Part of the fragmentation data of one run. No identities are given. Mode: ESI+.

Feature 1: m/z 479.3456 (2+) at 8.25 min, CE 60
(67.0549,59)
(69.0705,99)
(70.0702,49)
(71.0863,670)
(73.0290,112)
(73.0655,55)
(79.0551,87)
(81.0703,77)
(84.4044,54)
(85.1018,411)
(87.0447,364)
(89.0603,999)
(91.0548,586)
(92.3013,77)
(92.3065,131)
(93.0701,420)
(95.0496,326)
(95.8448,59)
(103.0547,129)
(105.0701,65)
(119.0858,90)
(121.0650,718)
(133.0861,445)
(165.0908,139)
(177.1124,123)
(211.4000,50)
(221.8351,59)
(233.3538,64)
(243.1297,63)
(333.2801,69)
(339.2887,269)
(595.6411,58)
(875.7184,75)

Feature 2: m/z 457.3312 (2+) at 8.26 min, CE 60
(67.0550,466)
(69.0707,351)
(71.0863,396)
(79.0548,442)
(81.0705,723)
(85.1017,167)
(87.0447,148)
(89.0602,498)
(91.0550,749)
(92.3002,120)
(92.3056,324)
(93.0704,617)
(95.0495,180)
(95.0860,999)
(105.0703,760)
(107.0857,529)
(109.1015,380)
(117.0698,111)
(119.0854,799)
(121.0650,380)
(121.1014,222)
(123.1170,154)
(131.0856,173)
(133.0860,137)
(133.1013,195)
(135.1168,122)
(143.0853,194)
(145.1013,229)
(149.0963,125)
(149.1328,132)
(159.1175,184)
(165.0914,169)
(185.1334,137)
(439.3182,119)
(457.3289,587)
(520.9049,160)

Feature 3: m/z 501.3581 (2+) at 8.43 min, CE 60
(71.0862,499)
(73.0291,143)
(75.5142,64)
(81.0708,64)
(85.1015,255)
(87.0446,281)
(89.0601,999)
(91.0547,583)
(93.0704,345)
(95.0496,507)
(103.0543,95)
(107.0496,67)
(108.1718,74)
(111.6551,59)
(119.0858,134)
(121.0649,631)
(133.0859,523)
(138.5555,79)
(149.4145,67)
(165.0907,279)
(177.1113,80)
(234.6450,72)
(243.6797,88)
(272.7975,69)
(423.1569,74)
(452.5091,80)
(476.0525,80)
(501.3561,121)
(816.7362,95)
(925.2024,80)

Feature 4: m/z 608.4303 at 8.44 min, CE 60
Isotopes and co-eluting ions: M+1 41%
(56.0503,69)
(98.0605,153)
(168.0655,999)

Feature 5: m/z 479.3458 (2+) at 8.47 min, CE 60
(71.0863,653)
(73.0291,123)
(74.7963,80)
(81.0706,121)
(85.1016,437)
(87.0448,155)
(89.0602,999)
(91.0549,645)
(91.1702,87)
(92.3023,368)
(92.3076,190)
(93.0705,562)
(95.0497,547)
(103.0544,156)
(105.0453,98)
(109.9043,81)
(121.0651,806)
(133.0857,470)
(161.4515,98)
(165.0920,106)
(204.3735,84)
(306.1808,104)
(779.6831,117)
(789.8046,112)

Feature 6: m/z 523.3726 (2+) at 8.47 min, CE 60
(73.7246,73)
(78.7550,80)
(79.0547,98)
(79.7481,73)
(85.1018,209)
(86.0969,398)
(87.0445,332)
(87.1003,104)
(89.0602,999)
(91.0547,537)
(92.3015,172)
(93.0703,148)
(95.0497,189)
(98.9844,437)
(103.0545,129)
(104.1074,555)
(107.0492,126)
(119.0494,81)
(121.0648,647)
(124.9998,177)
(130.1805,88)
(133.0859,418)
(143.1007,80)
(159.6898,85)
(165.0911,129)
(174.5120,85)
(177.1121,164)
(184.0736,639)
(185.0778,140)
(204.9116,81)
(238.1224,85)
(250.9432,92)
(334.2712,81)
(367.8799,92)
(520.9358,98)
(984.2628,111)

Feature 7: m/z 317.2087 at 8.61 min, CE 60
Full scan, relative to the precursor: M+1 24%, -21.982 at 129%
(67.0548,339)
(91.0550,311)
(98.9843,957)
(170.8683,233)
(317.2080,999)

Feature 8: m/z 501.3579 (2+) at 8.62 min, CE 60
(69.6113,49)
(71.0863,264)
(73.0292,132)
(80.1814,55)
(85.1017,275)
(87.0446,224)
(89.0601,677)
(91.0547,408)
(92.3045,309)
(93.0704,287)
(95.0498,235)
(103.0547,82)
(119.0854,55)
(121.0650,515)
(124.7037,55)
(131.6505,61)
(133.0861,296)
(165.0901,72)
(168.6526,50)
(177.1117,78)
(190.2929,51)
(208.6161,60)
(277.1711,65)
(279.2924,56)
(407.9865,63)
(408.7930,58)
(484.0594,75)
(501.3603,999)

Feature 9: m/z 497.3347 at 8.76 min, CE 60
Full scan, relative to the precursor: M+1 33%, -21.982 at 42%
(55.0550,27)
(67.0549,23)
(91.0546,23)
(164.8919,20)
(345.2385,40)
(439.7997,18)
(497.3333,999)

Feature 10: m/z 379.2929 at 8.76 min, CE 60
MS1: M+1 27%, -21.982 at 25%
(67.0551,68)
(91.0548,46)
(95.0862,53)
(105.0699,55)
(131.9689,43)
(142.0258,43)
(157.1010,40)
(220.8373,44)
(233.1423,49)
(256.0653,43)
(379.2935,999)

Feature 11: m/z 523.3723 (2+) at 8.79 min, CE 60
(73.0293,162)
(79.0546,102)
(81.0705,117)
(85.1018,131)
(87.0444,351)
(89.0602,999)
(91.0547,632)
(92.3015,150)
(92.3065,280)
(93.0703,429)
(95.0497,182)
(98.9846,169)
(100.0501,102)
(121.0647,688)
(133.0860,539)
(184.0749,101)
(223.1517,90)
(281.9147,100)
(526.0703,102)
(581.9341,118)
(697.7938,116)
(868.4567,129)

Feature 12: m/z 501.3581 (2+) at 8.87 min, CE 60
(71.0863,299)
(73.0293,143)
(81.0706,140)
(85.1019,172)
(87.0446,292)
(89.0603,999)
(91.0547,926)
(92.3018,287)
(93.0704,255)
(95.0496,272)
(98.2584,145)
(102.2981,133)
(103.0551,137)
(112.6966,128)
(121.0651,821)
(121.1009,133)
(123.1413,153)
(126.4943,125)
(133.0861,673)
(135.6261,140)
(141.4461,134)
(326.2962,151)
(365.3412,140)
(501.3604,314)

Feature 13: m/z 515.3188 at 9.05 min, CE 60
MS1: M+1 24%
(57.0707,62)
(57.9086,38)
(62.0406,39)
(80.9213,46)
(149.0355,53)
(226.9113,46)
(232.7571,42)
(355.9516,45)
(515.3155,999)

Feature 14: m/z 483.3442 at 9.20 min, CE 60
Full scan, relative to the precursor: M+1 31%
(57.0708,12)
(59.0501,11)
(87.0446,14)
(95.0860,14)
(95.8681,12)
(398.1252,13)
(402.1132,12)
(483.3444,999)

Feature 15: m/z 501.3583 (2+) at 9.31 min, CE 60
(71.0863,197)
(73.0292,158)
(79.0550,110)
(85.1019,199)
(87.0447,147)
(87.8558,112)
(88.9354,100)
(89.0604,999)
(91.0547,550)
(92.3029,467)
(93.0706,439)
(95.0498,152)
(98.7799,96)
(103.0549,122)
(105.0703,132)
(106.1097,100)
(107.0854,129)
(120.7975,115)
(121.0652,746)
(133.0862,383)
(144.9279,125)
(149.0956,113)
(165.0913,165)
(181.4943,98)
(493.4630,118)

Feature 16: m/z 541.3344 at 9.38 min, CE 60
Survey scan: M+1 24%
(59.9311,81)
(91.0552,25)
(139.9584,18)
(541.3344,999)

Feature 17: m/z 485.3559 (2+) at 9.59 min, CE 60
(71.0863,220)
(73.0291,393)
(73.0658,50)
(79.0553,43)
(85.1017,85)
(87.0448,256)
(89.0603,999)
(92.3049,195)
(133.0860,480)
(177.1117,140)
(219.1130,74)
(306.2049,44)
(323.1597,45)
(627.3542,43)
(734.0295,50)

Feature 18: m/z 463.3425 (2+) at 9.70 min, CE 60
(67.0550,53)
(69.0705,45)
(71.0863,174)
(73.0291,319)
(80.0552,66)
(85.1019,152)
(87.0445,156)
(89.0603,999)
(92.3060,174)
(105.0708,51)
(107.0711,41)
(124.0801,65)
(130.2223,47)
(133.0858,278)
(135.1161,46)
(177.1126,122)
(327.3500,40)
(342.6869,47)
(414.3837,44)

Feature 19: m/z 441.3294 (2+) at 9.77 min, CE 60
(67.0551,509)
(69.0707,254)
(79.0549,375)
(81.0706,692)
(83.0860,83)
(89.0602,286)
(91.0548,387)
(93.0704,570)
(95.0496,108)
(95.0860,999)
(105.0703,585)
(107.0859,501)
(109.1015,358)
(111.0807,127)
(119.0857,500)
(121.1015,443)
(123.1171,150)
(131.0859,144)
(133.0860,94)
(133.1014,310)
(135.1168,231)
(139.1117,93)
(143.0851,84)
(145.1012,177)
(147.1172,175)
(149.1325,121)
(159.1163,129)
(161.1329,120)
(163.1486,138)
(173.1321,84)
(177.1634,91)
(189.1643,100)
(201.1632,82)
(203.1797,108)
(229.1945,98)
(423.3628,99)

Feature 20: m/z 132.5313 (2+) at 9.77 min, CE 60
(59.9310,77)
(88.0048,149)
(88.5066,60)
(89.0025,999)
(89.5034,74)
(90.0012,75)
(97.0100,131)
(97.5123,55)
(98.0077,835)
(98.5090,55)
(99.0063,57)
(100.5104,367)
(101.5092,41)
(107.0128,69)
(109.5156,102)
(112.0181,50)
(115.9643,133)
(117.9598,684)
(118.9677,240)
(119.9573,54)
(135.9700,227)
(140.9755,44)

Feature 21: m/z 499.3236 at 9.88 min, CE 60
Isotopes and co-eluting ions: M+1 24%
(121.1556,12)
(352.6791,14)
(418.8712,15)
(499.3227,999)

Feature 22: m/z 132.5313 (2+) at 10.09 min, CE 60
(59.9311,85)
(88.0048,145)
(88.5066,57)
(89.0025,931)
(89.5039,58)
(90.0013,65)
(97.0101,145)
(97.5124,75)
(98.0077,999)
(98.5088,67)
(99.0064,80)
(100.0149,43)
(100.5104,354)
(107.0129,118)
(109.5157,129)
(115.9644,134)
(117.9598,787)
(118.9677,261)
(119.9574,59)
(135.9701,219)
(140.9754,52)

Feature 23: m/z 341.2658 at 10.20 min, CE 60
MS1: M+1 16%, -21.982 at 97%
(52.0334,19)
(53.9480,25)
(55.0551,43)
(59.0499,22)
(67.0551,27)
(81.0705,29)
(86.8905,19)
(95.0857,43)
(202.1571,20)
(202.7606,22)
(298.6902,25)
(341.2653,999)

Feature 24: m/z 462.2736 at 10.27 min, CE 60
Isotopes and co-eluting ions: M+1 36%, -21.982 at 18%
(87.0450,52)
(122.0339,54)
(172.0491,57)
(200.2371,49)
(313.2137,999)
(462.2732,879)

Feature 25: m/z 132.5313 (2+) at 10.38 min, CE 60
(59.9310,85)
(88.0048,131)
(88.5066,55)
(89.0025,963)
(89.5032,65)
(90.0010,66)
(97.0100,150)
(97.5123,72)
(98.0077,999)
(98.5088,71)
(99.0063,74)
(100.5103,321)
(107.0128,101)
(109.5156,109)
(115.9643,143)
(117.9597,787)
(118.9677,254)
(119.9572,61)
(135.9701,222)
(140.9754,47)

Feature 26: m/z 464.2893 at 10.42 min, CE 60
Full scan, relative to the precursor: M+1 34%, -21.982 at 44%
(172.0499,44)
(192.1114,57)
(315.2289,891)
(464.2890,999)

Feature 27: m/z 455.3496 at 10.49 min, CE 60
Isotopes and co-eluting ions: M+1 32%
(51.0326,18)
(55.0552,37)
(67.0548,49)
(69.0705,25)
(69.9791,22)
(70.0658,29)
(79.0548,29)
(81.0706,35)
(87.0450,22)
(89.0603,49)
(91.0549,51)
(93.0704,45)
(95.0859,34)
(455.3498,999)

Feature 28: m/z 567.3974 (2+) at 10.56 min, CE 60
(81.0707,42)
(85.1018,179)
(87.0447,305)
(89.0603,999)
(91.0547,422)
(92.3004,72)
(92.3064,153)
(93.0703,230)
(95.0495,232)
(103.0542,55)
(105.0700,73)
(107.0494,50)
(119.0856,75)
(121.0648,340)
(131.0709,44)
(133.0858,474)
(157.7300,49)
(165.0909,61)
(174.2727,42)
(177.1125,42)
(211.8809,55)
(226.5769,46)
(289.2519,95)
(520.9292,67)
(855.9880,44)

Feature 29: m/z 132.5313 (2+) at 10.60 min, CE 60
(59.9311,81)
(88.0048,150)
(88.5074,68)
(89.0025,999)
(89.5034,59)
(90.0012,71)
(97.0100,148)
(97.5120,72)
(98.0077,921)
(98.5085,75)
(99.0063,81)
(99.5126,45)
(100.5104,310)
(107.0129,89)
(109.5156,112)
(115.9643,136)
(116.9719,43)
(117.9597,770)
(118.9677,253)
(119.9574,50)
(135.9701,213)
(140.9755,50)

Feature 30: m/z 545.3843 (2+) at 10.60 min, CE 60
(85.1017,194)
(87.0446,281)
(89.0603,999)
(91.0547,460)
(92.3010,58)
(92.3068,71)
(93.0706,253)
(95.0494,216)
(103.0546,67)
(105.0448,49)
(105.0702,130)
(106.0653,65)
(107.0493,75)
(117.0696,41)
(119.0857,55)
(121.0650,480)
(131.0707,48)
(133.0862,486)
(146.0955,137)
(147.0806,67)
(149.0965,47)
(165.0908,69)
(177.1119,160)
(289.2531,55)
(333.2787,65)
(545.3860,152)

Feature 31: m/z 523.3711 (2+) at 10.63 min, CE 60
(73.0292,186)
(85.1017,191)
(87.0446,308)
(89.0603,999)
(91.0547,491)
(92.3045,140)
(93.0704,303)
(95.0498,293)
(103.0546,181)
(107.0490,53)
(117.0700,64)
(119.0854,61)
(121.0651,490)
(133.0858,476)
(135.0811,42)
(147.0798,64)
(165.0911,166)
(177.1119,181)
(289.2511,117)
(333.2784,57)

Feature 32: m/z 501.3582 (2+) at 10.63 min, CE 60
(71.0863,380)
(73.0292,181)
(79.0550,55)
(85.1019,242)
(87.0446,285)
(89.0603,999)
(91.0549,468)
(92.3025,172)
(93.0704,341)
(95.0496,306)
(103.0548,145)
(105.0456,44)
(105.0704,77)
(107.0859,49)
(119.0854,52)
(121.0649,522)
(133.0860,409)
(135.0806,41)
(147.0802,72)
(165.0907,134)
(177.1121,72)
(247.0095,45)
(289.2538,47)
(333.2810,44)
(434.8207,42)
(501.3534,408)
(511.5244,46)
(917.4988,51)

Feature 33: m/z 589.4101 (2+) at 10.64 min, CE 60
(85.1018,153)
(87.0447,248)
(89.0603,999)
(91.0548,637)
(92.3039,188)
(93.0703,336)
(95.0496,273)
(95.0858,122)
(103.0547,158)
(105.0451,49)
(105.0703,135)
(107.0495,122)
(107.0861,61)
(117.0701,61)
(119.0495,48)
(119.0857,68)
(121.0652,390)
(131.0701,46)
(133.0859,440)
(135.0806,45)
(145.1013,47)
(147.0803,139)
(165.0911,63)
(177.1122,180)
(253.9836,44)
(289.2520,112)
(333.2779,123)

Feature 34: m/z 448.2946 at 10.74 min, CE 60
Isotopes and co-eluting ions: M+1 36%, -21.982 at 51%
(172.0495,125)
(176.1178,41)
(299.2339,999)
(448.2956,862)

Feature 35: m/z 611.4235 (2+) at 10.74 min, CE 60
(85.1018,169)
(87.0446,374)
(89.0603,999)
(91.0547,393)
(92.3069,96)
(93.0703,232)
(95.0495,181)
(103.0545,121)
(105.0701,105)
(115.0543,42)
(117.0699,124)
(121.0649,354)
(131.0702,59)
(133.0859,497)
(147.0808,58)
(165.0907,130)
(177.1120,167)
(289.2518,132)
(333.2780,137)

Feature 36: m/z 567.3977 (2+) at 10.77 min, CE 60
(81.0706,79)
(85.1017,185)
(87.0447,328)
(89.0603,999)
(91.0548,464)
(93.0704,267)
(95.0496,264)
(95.0860,89)
(102.0682,60)
(103.0546,136)
(105.0703,125)
(107.0494,106)
(117.0701,98)
(119.0856,131)
(121.0650,468)
(131.0702,82)
(131.0855,71)
(133.0860,489)
(135.0808,57)
(147.0806,67)
(165.0914,127)
(177.1124,156)
(289.2531,131)
(333.2781,99)

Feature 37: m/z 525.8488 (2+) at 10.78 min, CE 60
(73.0290,194)
(85.1018,326)
(87.0446,109)
(89.0603,651)
(91.0549,294)
(92.3018,53)
(92.3068,54)
(93.0704,42)
(95.0498,100)
(96.1643,43)
(105.0701,51)
(121.0648,169)
(133.0858,244)
(135.0798,44)
(177.1125,102)
(407.2031,129)
(451.2298,183)
(495.2550,116)
(569.3123,143)
(613.3416,177)
(657.3660,216)
(658.3691,43)
(701.3892,153)
(769.5052,126)
(813.5282,131)
(857.5543,168)
(858.5574,62)
(865.4744,999)
(866.4790,391)
(901.5826,156)
(1033.6746,83)
(1034.6716,41)

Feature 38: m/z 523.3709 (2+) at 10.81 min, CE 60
(73.0291,169)
(80.0549,44)
(85.1017,243)
(87.0446,272)
(89.0603,999)
(91.0548,511)
(92.3062,102)
(93.0705,242)
(95.0496,257)
(103.0545,147)
(105.0702,103)
(107.0497,40)
(119.0857,51)
(121.0650,524)
(133.0861,425)
(147.0807,49)
(165.0910,147)
(177.1123,53)
(289.2516,53)

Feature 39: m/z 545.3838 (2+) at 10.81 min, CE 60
(80.0552,41)
(85.1018,222)
(87.0447,307)
(89.0603,999)
(91.0548,481)
(92.3029,82)
(93.0701,288)
(95.0497,303)
(103.0547,139)
(105.0450,51)
(105.0706,48)
(107.0497,78)
(121.0650,515)
(133.0861,508)
(165.0908,113)
(177.1118,100)
(209.1175,85)
(289.2520,118)
(333.2789,51)

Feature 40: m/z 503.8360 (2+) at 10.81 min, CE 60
(71.0863,394)
(85.1018,212)
(89.0605,371)
(91.0546,150)
(92.3067,128)
(93.0702,49)
(105.0701,42)
(121.0653,59)
(127.0366,46)
(133.0857,142)
(177.1120,69)
(495.2556,52)
(525.2868,49)
(569.3112,160)
(613.3378,178)
(657.3609,48)
(769.5040,103)
(813.5371,131)
(821.4484,999)
(822.4577,315)
(857.5546,115)
(989.6367,160)
(990.6331,64)

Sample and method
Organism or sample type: Rattus norvegicus
Acquired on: Thermo Q Exactive Orbitrap
Preparation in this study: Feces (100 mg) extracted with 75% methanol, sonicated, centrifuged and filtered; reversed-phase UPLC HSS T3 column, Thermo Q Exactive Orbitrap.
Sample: time: 2 weeks; material: feces; dose: 100 mg/kg body weight; health: CCl4-induced liver fibrosis; treatment: 40% CCl4 + corn oil(Two times each week)
Study: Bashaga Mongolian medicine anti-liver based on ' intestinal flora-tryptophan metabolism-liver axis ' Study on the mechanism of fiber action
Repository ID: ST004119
